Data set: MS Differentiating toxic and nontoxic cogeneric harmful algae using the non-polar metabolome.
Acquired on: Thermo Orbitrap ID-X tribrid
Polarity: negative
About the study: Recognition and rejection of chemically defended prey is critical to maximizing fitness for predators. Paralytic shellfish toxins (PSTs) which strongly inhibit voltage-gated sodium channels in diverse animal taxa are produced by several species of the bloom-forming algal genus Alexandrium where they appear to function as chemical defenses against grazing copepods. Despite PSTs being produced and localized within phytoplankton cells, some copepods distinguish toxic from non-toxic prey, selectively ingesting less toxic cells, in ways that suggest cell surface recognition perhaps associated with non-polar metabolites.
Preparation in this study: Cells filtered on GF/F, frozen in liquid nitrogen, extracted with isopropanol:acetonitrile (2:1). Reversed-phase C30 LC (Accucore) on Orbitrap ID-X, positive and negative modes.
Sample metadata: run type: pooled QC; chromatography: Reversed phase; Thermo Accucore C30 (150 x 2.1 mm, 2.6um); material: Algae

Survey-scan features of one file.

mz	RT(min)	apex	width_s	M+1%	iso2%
327.218	1.04	6.6e5	16	-	-
455.266	1.04	2.9e5	20	34	-
418.974	1.04	2.0e5	7	-	-
437.201	1.04	1.6e5	10	-	-
481.281	1.04	1.4e5	12	-	-
359.244	1.04	1.3e5	9	-	-
353.233	1.05	5.2e5	15	-	-
257.176	1.05	3.3e5	9	-	-
622.359	1.05	2.9e5	9	-	-
485.276	1.05	2.8e5	19	-	-
499.292	1.05	2.2e5	22	-	-
1009.705	1.05	1.8e5	6	-	-
639.358	1.05	1.5e5	12	-	-
1115.715	1.05	1.3e5	8	-	-
426.258	1.05	1.2e5	4	-	-
457.281	1.06	3.2e5	16	-	-
1157.618	1.06	2.0e5	5	-	-
469.281	1.07	3.3e5	25	-	-
1165.651	1.07	2.8e5	7	78	21
315.218	1.07	2.0e5	11	-	-
717.169	1.07	1.9e5	16	-	-
662.341	1.07	1.7e5	17	-	-
525.308	1.07	1.7e5	20	-	-
543.319	1.07	1.5e5	24	-	-
283.138	1.07	1.4e5	8	-	-
1114.712	1.08	5.1e5	11	49	44
534.229	1.08	4.5e5	8	-	-
420.251	1.08	4.4e5	8	-	-
638.354	1.08	3.6e5	9	-	-
1068.706	1.08	3.2e5	9	28	-
642.290	1.08	2.7e5	9	-	-
471.297	1.08	2.6e5	28	-	-
439.270	1.08	2.5e5	25	-	-
652.319	1.08	2.3e5	5	-	-
409.260	1.08	1.9e5	15	-	-
374.245	1.08	1.6e5	8	-	-
766.297	1.08	1.5e5	7	44	-
655.338	1.08	1.3e5	7	-	-
701.156	1.08	1.2e5	11	-	-
365.233	1.08	1.1e5	17	-	-
